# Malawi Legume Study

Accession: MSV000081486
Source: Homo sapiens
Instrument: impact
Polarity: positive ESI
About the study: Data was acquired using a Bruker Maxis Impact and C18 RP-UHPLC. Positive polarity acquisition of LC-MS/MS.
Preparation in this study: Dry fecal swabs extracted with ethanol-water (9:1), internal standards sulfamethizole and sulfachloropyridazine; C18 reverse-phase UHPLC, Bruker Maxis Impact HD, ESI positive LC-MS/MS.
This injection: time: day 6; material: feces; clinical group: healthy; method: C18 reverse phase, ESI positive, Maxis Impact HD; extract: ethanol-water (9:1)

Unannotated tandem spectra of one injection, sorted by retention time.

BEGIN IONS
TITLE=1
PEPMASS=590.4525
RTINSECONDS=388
98.982 7
104.105 37
125.002 22
130.024 6
161.131 6
177.998 7
180.954 7
184.041 8
184.075 39
185.070 9
191.036 9
192.075 6
200.088 6
228.013 9
275.979 6
277.036 8
289.973 6
293.100 7
298.081 6
343.165 8
417.855 6
443.246 7
456.651 10
555.331 12
573.458 8
587.205 8
588.436 13
590.456 100
END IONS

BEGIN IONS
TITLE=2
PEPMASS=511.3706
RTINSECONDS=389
83.080 2
85.103 2
109.102 5
135.116 3
141.986 2
142.027 100
143.028 2
147.118 9
149.129 3
161.132 4
165.160 2
175.148 6
184.074 6
189.166 3
203.181 3
204.181 2
215.182 2
219.214 2
229.198 2
243.204 3
257.226 2
273.257 2
325.282 2
337.275 4
341.307 3
369.351 44
370.355 15
496.399 3
END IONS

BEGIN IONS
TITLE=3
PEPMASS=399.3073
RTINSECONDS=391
85.027 5
97.070 8
116.071 5
120.080 5
133.064 11
133.968 8
138.060 9
143.069 5
147.118 6
169.108 13
169.941 8
183.955 7
184.076 13
194.947 7
203.062 7
214.063 7
240.069 8
243.083 5
250.215 7
258.116 7
290.183 7
323.157 9
336.129 5
353.232 5
357.071 6
374.226 5
379.136 6
399.308 100
END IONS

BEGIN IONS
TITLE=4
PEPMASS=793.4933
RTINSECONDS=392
89.049 6
140.066 6
168.048 11
184.075 9
262.186 7
266.180 8
337.097 6
368.990 7
374.989 6
385.190 8
411.269 6
441.336 6
482.711 6
536.496 7
549.484 6
627.319 6
650.852 6
667.430 8
669.048 6
747.479 17
748.508 11
758.492 7
789.398 6
789.542 17
790.551 10
790.601 8
791.472 11
793.492 100
END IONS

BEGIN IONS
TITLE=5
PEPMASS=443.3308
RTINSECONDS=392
84.045 6
87.036 6
90.978 4
118.919 5
118.990 5
137.056 5
147.122 7
150.051 6
153.090 6
178.063 5
181.134 7
191.174 10
202.013 5
209.194 6
253.921 7
291.098 6
293.158 4
300.107 5
317.296 4
326.976 4
353.202 4
371.203 5
380.049 6
406.259 5
424.270 7
440.215 5
441.328 7
443.335 100
END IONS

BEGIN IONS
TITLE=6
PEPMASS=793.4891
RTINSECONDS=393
87.044 12
88.047 11
169.026 5
177.164 8
182.991 7
214.893 7
275.137 9
281.233 6
320.976 8
348.157 6
429.355 9
469.187 6
494.500 7
516.510 6
536.514 7
537.520 7
550.173 6
552.534 15
652.544 6
704.038 7
735.474 7
747.474 8
748.402 6
789.507 13
790.540 7
791.529 6
791.583 8
793.500 100
END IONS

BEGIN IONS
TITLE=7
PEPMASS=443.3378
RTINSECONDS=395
82.945 4
85.103 5
100.116 4
105.018 5
123.037 4
123.114 5
136.935 4
193.119 4
209.078 5
221.126 4
223.202 4
239.147 4
261.221 4
284.870 4
285.296 6
325.239 4
356.837 4
364.706 6
368.242 4
373.145 4
398.051 5
418.315 5
423.206 4
424.247 4
427.718 5
432.692 5
441.337 7
443.337 100
END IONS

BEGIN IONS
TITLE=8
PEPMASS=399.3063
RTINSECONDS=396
84.080 4
85.031 4
101.043 3
165.089 3
177.020 2
182.156 3
199.060 3
213.025 3
239.232 4
262.114 2
283.261 2
287.946 3
300.293 3
312.186 2
319.900 4
341.230 3
349.885 3
356.982 4
358.275 2
369.007 3
373.363 6
373.856 3
374.852 3
387.348 3
392.073 2
392.216 4
399.309 100
END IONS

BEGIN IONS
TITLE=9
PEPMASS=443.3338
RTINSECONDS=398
90.976 2
93.069 3
128.065 4
168.042 2
171.872 3
173.076 2
176.992 3
180.093 2
183.113 3
215.994 2
250.124 3
264.237 2
325.172 5
346.078 3
355.989 2
379.219 3
405.892 2
408.290 4
414.256 4
423.329 2
424.364 3
440.824 3
441.102 2
443.334 100
END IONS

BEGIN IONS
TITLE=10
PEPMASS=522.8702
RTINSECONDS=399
86.096 22
95.084 30
104.104 18
110.104 21
125.000 21
133.089 19
142.026 69
168.044 19
175.136 22
184.072 100
201.126 22
267.268 18
273.181 18
302.068 17
341.304 62
345.221 21
348.369 18
350.370 19
355.189 23
359.323 27
377.266 19
383.360 18
471.269 21
514.868 18
520.374 61
520.784 19
521.228 18
521.366 32
END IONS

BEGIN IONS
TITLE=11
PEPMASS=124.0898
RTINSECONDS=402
123.060 3
123.093 11
124.038 2
124.086 100
END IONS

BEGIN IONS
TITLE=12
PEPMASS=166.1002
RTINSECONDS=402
82.065 14
83.060 13
84.961 12
124.088 100
125.072 22
143.993 16
148.076 20
162.006 14
END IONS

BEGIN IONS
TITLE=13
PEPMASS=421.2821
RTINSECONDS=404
85.067 8
99.115 8
109.106 12
123.119 6
133.086 6
133.109 9
140.999 7
144.013 8
155.010 100
156.015 9
169.033 8
169.199 7
182.090 8
196.977 9
211.928 7
227.151 13
239.145 7
250.261 9
267.256 12
268.277 15
269.276 7
313.206 9
319.039 10
321.329 8
363.089 5
419.136 12
419.253 6
END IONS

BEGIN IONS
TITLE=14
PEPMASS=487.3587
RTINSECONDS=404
97.062 6
116.067 5
120.972 4
125.079 5
160.102 5
203.020 7
210.118 9
237.109 4
269.174 5
306.089 4
310.350 4
313.271 21
329.155 3
331.177 5
339.205 5
355.217 4
369.348 4
393.242 8
403.113 4
419.224 7
423.267 7
442.351 4
443.281 6
467.271 4
470.234 4
484.397 4
485.306 5
487.362 100
END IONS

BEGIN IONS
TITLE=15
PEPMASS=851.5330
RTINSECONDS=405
81.072 9
87.044 7
126.055 9
162.112 8
187.076 7
197.076 8
204.085 11
206.100 12
254.946 8
269.060 9
274.074 7
293.210 7
297.046 7
298.979 8
377.274 9
415.328 8
444.060 9
451.082 9
453.183 8
456.163 7
498.826 10
503.267 7
552.543 10
710.479 8
847.571 19
848.589 12
849.515 8
851.531 100
END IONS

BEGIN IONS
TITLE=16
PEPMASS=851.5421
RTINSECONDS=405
83.090 9
169.032 11
184.064 9
189.165 9
204.083 29
266.284 9
353.064 9
369.057 9
377.269 12
378.270 9
461.002 9
462.330 10
488.808 9
493.268 10
494.298 10
497.233 9
497.277 9
545.730 11
552.536 18
704.424 11
751.434 11
785.350 10
795.492 10
806.536 10
847.587 21
848.574 11
848.631 10
851.531 100
END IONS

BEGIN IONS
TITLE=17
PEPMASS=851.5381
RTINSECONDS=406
87.045 12
133.102 9
140.070 7
142.025 9
148.069 8
165.089 7
184.068 10
204.085 20
206.105 10
225.188 8
286.069 13
288.093 8
326.064 14
398.092 7
464.260 7
492.207 7
528.188 13
552.534 12
568.244 7
616.262 12
632.343 7
723.505 8
805.520 15
847.581 12
848.607 17
849.556 9
849.607 7
851.533 100
END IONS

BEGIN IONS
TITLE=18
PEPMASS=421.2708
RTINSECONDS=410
81.070 11
85.103 7
98.981 13
125.131 8
137.124 7
151.155 8
154.964 10
155.012 100
156.013 11
164.926 12
216.892 7
220.037 8
259.010 8
266.117 10
267.266 22
268.271 9
306.288 8
307.700 9
311.202 8
321.121 7
335.197 17
349.293 8
352.179 9
381.164 8
387.252 15
419.272 14
419.315 15
421.276 50
END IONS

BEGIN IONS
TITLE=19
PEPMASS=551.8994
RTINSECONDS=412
117.072 29
117.091 100
124.937 59
135.043 31
157.081 31
157.104 38
171.029 30
175.137 35
184.063 29
185.086 41
198.983 33
215.146 96
244.169 30
249.078 34
260.039 32
341.299 35
376.408 41
377.406 58
385.223 43
404.232 34
418.796 35
456.034 30
543.867 32
548.414 43
549.164 32
549.251 31
549.287 37
549.409 35
END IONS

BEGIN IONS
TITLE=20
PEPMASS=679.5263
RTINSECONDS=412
117.054 3
133.109 4
134.066 3
138.054 3
184.071 6
188.094 3
254.213 4
264.276 5
269.111 4
270.272 4
308.299 4
312.290 5
365.138 3
461.269 3
520.507 7
535.465 6
536.508 19
537.482 5
537.551 4
538.453 5
538.520 100
539.525 16
540.539 8
579.302 4
612.442 4
664.372 3
676.354 4
679.534 23
END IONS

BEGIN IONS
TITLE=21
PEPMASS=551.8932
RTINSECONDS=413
100.086 25
118.011 26
138.136 25
142.028 27
152.092 15
157.029 23
161.036 18
175.113 17
186.090 21
186.125 100
234.183 17
281.310 16
289.137 17
294.227 17
301.115 17
321.031 15
323.145 17
360.244 19
366.148 17
367.226 22
369.340 17
390.158 20
405.230 22
435.140 17
466.223 17
549.254 19
549.408 18
550.330 21
END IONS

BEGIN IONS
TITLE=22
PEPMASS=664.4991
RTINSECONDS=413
95.074 9
119.088 7
154.086 8
179.179 7
184.072 8
226.020 9
294.288 10
299.259 17
355.194 10
367.114 7
435.904 9
477.224 7
487.265 7
522.491 9
522.536 12
523.477 100
523.528 9
524.509 85
525.499 31
532.860 9
536.120 8
538.258 13
568.319 10
576.512 12
622.030 14
660.459 9
661.832 12
662.337 9
END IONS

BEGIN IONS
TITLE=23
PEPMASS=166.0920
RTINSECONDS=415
81.043 11
82.024 9
84.080 6
108.053 8
124.087 100
125.075 13
147.044 11
148.081 8
149.070 9
END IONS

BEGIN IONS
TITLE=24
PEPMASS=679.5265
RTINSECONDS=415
83.085 5
84.047 5
137.059 5
138.062 5
177.167 6
182.123 6
184.072 8
185.981 5
194.083 4
204.085 5
288.142 5
317.057 4
326.305 5
340.137 5
353.270 4
382.205 7
406.279 5
465.235 5
520.503 14
536.501 17
537.492 25
538.519 100
539.530 65
540.199 4
540.522 8
582.884 4
590.925 4
677.538 9
END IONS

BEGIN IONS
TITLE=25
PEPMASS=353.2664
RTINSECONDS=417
81.069 4
89.056 4
97.014 4
114.089 6
149.013 5
155.121 5
184.071 10
185.061 5
199.147 4
230.144 5
240.218 4
243.178 5
255.080 6
264.263 5
280.209 5
289.025 4
295.283 5
313.294 5
331.299 6
335.293 4
350.292 5
351.192 7
353.266 100
END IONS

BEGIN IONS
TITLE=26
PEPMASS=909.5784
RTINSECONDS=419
87.046 6
142.025 9
203.127 7
224.103 6
226.118 8
261.165 8
264.267 11
264.948 8
282.228 7
292.304 6
307.144 10
343.830 8
433.123 7
482.352 6
512.376 8
543.340 6
552.261 7
553.363 7
554.329 6
554.881 6
663.747 10
691.016 6
763.932 7
863.566 24
864.569 6
906.520 7
907.598 7
909.579 100
END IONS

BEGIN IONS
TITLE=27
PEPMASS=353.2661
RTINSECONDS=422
95.084 6
98.046 5
116.980 6
131.090 5
139.071 3
139.111 4
147.084 6
163.104 6
184.077 6
185.953 3
190.099 4
204.115 5
215.991 3
222.980 5
223.052 7
238.204 7
239.237 5
265.135 5
286.850 5
330.879 5
331.313 5
331.892 6
332.293 4
338.338 12
347.806 5
348.998 4
351.192 5
353.266 100
END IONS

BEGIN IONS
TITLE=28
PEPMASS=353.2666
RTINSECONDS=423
75.025 6
83.085 5
95.085 13
105.036 6
116.063 5
117.072 5
119.046 4
135.116 3
149.011 4
149.094 7
153.935 3
164.924 4
168.036 4
184.073 9
218.916 3
230.827 5
236.237 5
264.266 9
297.690 6
311.145 4
313.205 4
314.161 4
324.290 4
325.197 5
331.303 22
337.300 3
340.301 4
353.268 100
END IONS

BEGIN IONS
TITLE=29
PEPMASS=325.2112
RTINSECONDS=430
99.042 9
121.100 14
153.055 6
153.161 8
165.121 9
168.097 8
189.065 11
220.007 11
221.152 9
246.234 8
263.200 7
274.174 6
280.238 8
283.254 7
285.118 10
318.673 11
323.147 8
323.219 8
325.210 100
END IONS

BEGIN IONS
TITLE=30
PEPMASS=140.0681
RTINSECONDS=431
124.040 11
140.068 100
END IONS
